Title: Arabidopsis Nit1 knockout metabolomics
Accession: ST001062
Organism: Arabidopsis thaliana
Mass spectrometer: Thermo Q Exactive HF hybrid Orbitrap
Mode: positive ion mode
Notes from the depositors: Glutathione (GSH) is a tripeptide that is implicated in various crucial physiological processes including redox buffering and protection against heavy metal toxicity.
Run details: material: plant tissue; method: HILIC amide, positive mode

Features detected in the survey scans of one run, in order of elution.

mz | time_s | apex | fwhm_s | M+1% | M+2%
264.108 | 521 | 3.7e6 | 4 | - | -
147.567 | 521 | 1.9e6 | 3 | - | -
148.556 | 521 | 1.9e6 | 2 | - | -
490.177 | 521 | 1.6e6 | 3 | - | -
296.134 | 521 | 1.4e6 | 5 | - | -
71.521 | 521 | 1.3e6 | 2 | - | -
305.135 | 522 | 3.2e6 | 3 | - | -
293.135 | 522 | 2.0e6 | 3 | - | -
217.130 | 522 | 1.8e6 | 3 | - | -
214.166 | 522 | 4.4e6 | 4 | 5 | -
201.160 | 522 | 2.9e6 | 3 | - | -
172.145 | 522 | 2.7e6 | 3 | - | -
368.734 | 522 | 2.7e6 | 3 | 36 | -
70.065 | 522 | 2.6e6 | 2 | - | -
100.076 | 522 | 7.1e6 | 5 | - | -
116.071 | 523 | 6.7e6 | 5 | - | -
214.059 | 523 | 6.3e6 | 4 | - | -
88.076 | 523 | 5.5e6 | 7 | - | -
280.085 | 523 | 5.3e6 | 3 | 9 | -
321.177 | 523 | 3.8e6 | 4 | - | -
133.097 | 523 | 2.2e6 | 4 | - | -
185.165 | 523 | 1.5e6 | 2 | - | -
160.074 | 523 | 1.5e6 | 4 | - | -
218.066 | 523 | 1.2e6 | 3 | - | -
199.189 | 523 | 1.2e6 | 9 | - | -
142.098 | 523 | 1.1e6 | 4 | - | -
198.085 | 523 | 6.6e6 | 4 | 8 | -
177.100 | 523 | 5.7e6 | 4 | - | -
232.202 | 523 | 4.6e6 | 2 | 15 | -
115.087 | 523 | 3.5e6 | 4 | - | -
114.055 | 523 | 2.9e6 | 4 | - | -
216.099 | 523 | 1.0e6 | 2 | - | -
198.097 | 524 | 1.9e6 | 5 | - | -
232.120 | 524 | 1.5e6 | 4 | - | -
280.144 | 524 | 3.2e6 | 3 | 26 | -
98.060 | 524 | 1.1e6 | 11 | - | -
441.155 | 524 | 1.1e6 | 3 | - | -
88.076 | 524 | 6.6e6 | 4 | - | -
291.130 | 524 | 5.6e6 | 2 | 12 | -
176.113 | 524 | 3.2e6 | 2 | - | -
315.101 | 524 | 2.5e6 | 4 | 8 | -
391.159 | 524 | 2.0e6 | 2 | - | -
230.114 | 524 | 1.2e6 | 2 | - | -
159.083 | 524 | 1.2e6 | 3 | - | -
250.092 | 524 | 1.1e6 | 6 | - | -
456.163 | 524 | 1.0e6 | 3 | - | -
261.156 | 524 | 9.3e5 | 2 | - | -
301.170 | 525 | 4.2e6 | 4 | - | -
175.119 | 525 | 2.0e6 | 7 | - | -
171.149 | 525 | 6.4e6 | 3 | 10 | -
277.140 | 525 | 4.5e6 | 4 | - | -
431.119 | 525 | 3.3e6 | 3 | 10 | -
202.167 | 525 | 2.3e6 | 3 | - | -
189.173 | 525 | 2.0e6 | 3 | - | -
244.202 | 526 | 2.0e6 | 3 | - | -
198.053 | 526 | 1.4e6 | 4 | - | -
425.116 | 526 | 1.1e6 | 2 | - | -
254.019 | 526 | 9.8e5 | 3 | - | -
322.107 | 526 | 1.1e6 | 3 | - | -
118.086 | 527 | 2.6e6 | 7 | - | -
74.097 | 527 | 2.5e6 | 9 | - | -
246.061 | 527 | 2.4e6 | 7 | - | -
344.139 | 527 | 2.3e6 | 2 | - | -
238.092 | 527 | 1.6e6 | 3 | - | -
124.087 | 527 | 1.6e6 | 4 | - | -
279.169 | 527 | 1.4e6 | 2 | 26 | -
337.161 | 527 | 1.2e6 | 4 | - | -
238.045 | 527 | 1.2e6 | 4 | - | -
221.113 | 527 | 7.5e6 | 2 | 9 | -
280.103 | 527 | 7.2e6 | 2 | - | -
234.098 | 527 | 4.3e6 | 3 | 10 | -
277.187 | 527 | 2.7e6 | 3 | - | -
146.081 | 527 | 2.0e6 | 8 | 20 | -
333.177 | 527 | 1.4e6 | 2 | - | -
291.119 | 527 | 1.3e6 | 3 | - | -
230.187 | 527 | 1.3e6 | 2 | - | -
132.048 | 527 | 1.3e6 | 8 | - | -
128.071 | 527 | 1.1e6 | 6 | - | -
172.072 | 527 | 1.0e6 | 2 | - | -
428.098 | 527 | 9.8e5 | 2 | - | -
262.092 | 527 | 9.5e5 | 2 | - | -
360.150 | 527 | 3.9e6 | 12 | 16 | -
321.130 | 527 | 1.9e6 | 1 | - | -
72.081 | 527 | 1.8e6 | 5 | - | -
76.039 | 527 | 1.6e6 | 8 | - | -
120.066 | 527 | 1.5e6 | 4 | - | -
145.050 | 527 | 1.4e6 | 16 | - | -
125.071 | 527 | 9.9e5 | 6 | - | -
102.128 | 527 | 9.8e5 | 4 | - | -
106.050 | 528 | 6.4e6 | 4 | - | -
615.242 | 528 | 3.3e6 | 2 | 31 | -
476.308 | 528 | 1.4e6 | 2 | - | -
288.129 | 528 | 1.3e6 | 3 | - | -
286.114 | 528 | 1.2e6 | 3 | - | -
299.225 | 528 | 1.1e6 | 5 | - | -
178.036 | 529 | 6.3e6 | 3 | - | -
129.313 | 529 | 4.4e6 | 3 | - | -
132.982 | 529 | 4.3e6 | 2 | - | -
132.400 | 529 | 1.2e6 | 3 | - | -
60.056 | 529 | 8.6e6 | 5 | - | -
524.521 | 529 | 7.3e6 | 5 | - | -
73.064 | 529 | 1.7e6 | 4 | - | -
577.469 | 529 | 1.4e6 | 3 | - | -
129.877 | 529 | 1.2e6 | 3 | - | -
97.076 | 530 | 6.3e6 | 4 | - | -
130.716 | 530 | 3.5e6 | 4 | - | -
132.984 | 530 | 3.0e6 | 5 | - | -
433.265 | 530 | 4.1e6 | 2 | - | -
115.100 | 530 | 2.5e6 | 5 | - | -
189.173 | 530 | 2.0e6 | 3 | - | -
131.103 | 530 | 6.1e6 | 4 | - | -
173.021 | 530 | 4.6e6 | 4 | - | -
130.718 | 530 | 3.8e6 | 4 | - | -
131.542 | 530 | 3.7e6 | 4 | - | -
297.228 | 530 | 3.1e6 | 5 | - | -
261.251 | 530 | 3.0e6 | 5 | - | -
248.208 | 530 | 1.8e6 | 3 | - | -
98.984 | 531 | 1.9e6 | 4 | - | -
131.156 | 531 | 7.3e6 | 5 | - | -
100.076 | 531 | 6.7e6 | 4 | - | -
162.076 | 531 | 5.6e6 | 7 | - | -
333.273 | 531 | 3.0e6 | 3 | - | -
129.315 | 532 | 2.3e6 | 5 | - | -
100.076 | 533 | 7.4e6 | 3 | - | -
180.087 | 533 | 4.9e6 | 6 | - | -
217.082 | 533 | 1.3e6 | 3 | - | -
348.071 | 533 | 3.9e6 | 5 | 14 | -
232.202 | 533 | 1.3e6 | 3 | - | -
118.065 | 534 | 2.1e6 | 28 | - | -
131.158 | 534 | 1.2e6 | 2 | - | -
336.096 | 534 | 1.1e6 | 3 | - | -
289.151 | 535 | 4.6e6 | 3 | - | -
301.115 | 535 | 3.4e6 | 3 | 17 | -
287.135 | 535 | 1.3e6 | 3 | - | -
233.161 | 535 | 1.3e6 | 4 | - | -
449.192 | 535 | 1.1e6 | 2 | - | -
581.165 | 535 | 9.9e5 | 2 | - | -
170.093 | 535 | 4.5e6 | 6 | - | -
252.108 | 535 | 2.6e6 | 5 | - | -
151.626 | 535 | 2.3e6 | 4 | - | -
204.148 | 535 | 2.0e6 | 4 | - | -
244.202 | 535 | 1.6e6 | 3 | - | -
172.072 | 535 | 1.5e6 | 4 | - | -
337.124 | 536 | 8.3e6 | 3 | 13 | -
161.140 | 536 | 7.1e6 | 3 | 8 | -
471.104 | 536 | 4.9e6 | 3 | - | -
100.076 | 536 | 7.7e6 | 13 | 6 | -
206.012 | 536 | 9.7e5 | 3 | - | -
615.175 | 536 | 2.5e6 | 3 | 26 | -
168.990 | 536 | 2.3e6 | 3 | - | -
77.021 | 536 | 1.9e6 | 3 | - | -
171.149 | 536 | 1.4e6 | 5 | - | -
176.103 | 536 | 1.1e6 | 6 | - | -
77.022 | 536 | 1.1e6 | 3 | - | -
130.050 | 537 | 8.1e6 | 11 | - | -
258.110 | 537 | 6.9e6 | 7 | 9 | -
187.144 | 537 | 3.0e6 | 4 | - | -
286.113 | 537 | 2.6e6 | 3 | 10 | -
330.073 | 537 | 2.1e6 | 4 | 13 | -
282.119 | 537 | 1.8e6 | 5 | 8 | -
288.065 | 537 | 1.3e6 | 3 | - | -
296.134 | 537 | 1.1e6 | 5 | - | -
346.047 | 537 | 1.1e6 | 4 | - | -
179.049 | 537 | 1.1e6 | 3 | - | -
338.108 | 537 | 1.0e6 | 4 | - | -
174.160 | 538 | 6.8e6 | 3 | 10 | -
251.070 | 538 | 5.5e6 | 3 | 11 | 4
231.098 | 538 | 6.5e6 | 3 | 9 | -
353.156 | 538 | 3.0e6 | 6 | - | -
77.281 | 538 | 2.1e6 | 5 | - | -
156.042 | 538 | 1.8e6 | 5 | - | -
198.089 | 538 | 1.4e6 | 6 | - | -
321.130 | 538 | 9.6e5 | 4 | - | -
205.082 | 539 | 7.8e6 | 3 | 7 | -
170.058 | 539 | 7.3e6 | 4 | 5 | -
291.119 | 539 | 7.2e6 | 5 | 15 | -
325.043 | 539 | 2.6e6 | 3 | - | -
273.108 | 539 | 2.5e6 | 5 | 13 | -
74.097 | 539 | 2.5e6 | 7 | - | -
77.282 | 539 | 1.2e6 | 5 | - | -
256.129 | 539 | 1.2e6 | 7 | 10 | -
258.145 | 539 | 4.4e6 | 3 | 17 | -
288.229 | 539 | 1.3e6 | 3 | - | -
746.236 | 539 | 1.3e6 | 2 | 26 | -
287.135 | 539 | 1.2e6 | 3 | 9 | -
125.000 | 540 | 2.3e6 | 2 | - | -
61.022 | 540 | 1.2e6 | 3 | - | -
245.090 | 541 | 9.8e5 | 3 | - | -
193.132 | 541 | 7.9e6 | 5 | 17 | -
188.151 | 541 | 6.1e6 | 2 | - | -
353.124 | 541 | 5.3e6 | 5 | 10 | -
219.171 | 541 | 4.5e6 | 5 | 11 | -
187.071 | 541 | 3.0e6 | 2 | - | -
339.108 | 541 | 2.9e6 | 5 | - | -
206.152 | 542 | 7.7e6 | 4 | 25 | -
206.055 | 542 | 2.9e6 | 4 | - | -
314.195 | 542 | 2.0e6 | 5 | - | -
74.060 | 542 | 1.7e6 | 11 | - | -
184.094 | 542 | 9.9e5 | 6 | - | -
222.029 | 542 | 2.3e6 | 5 | - | -
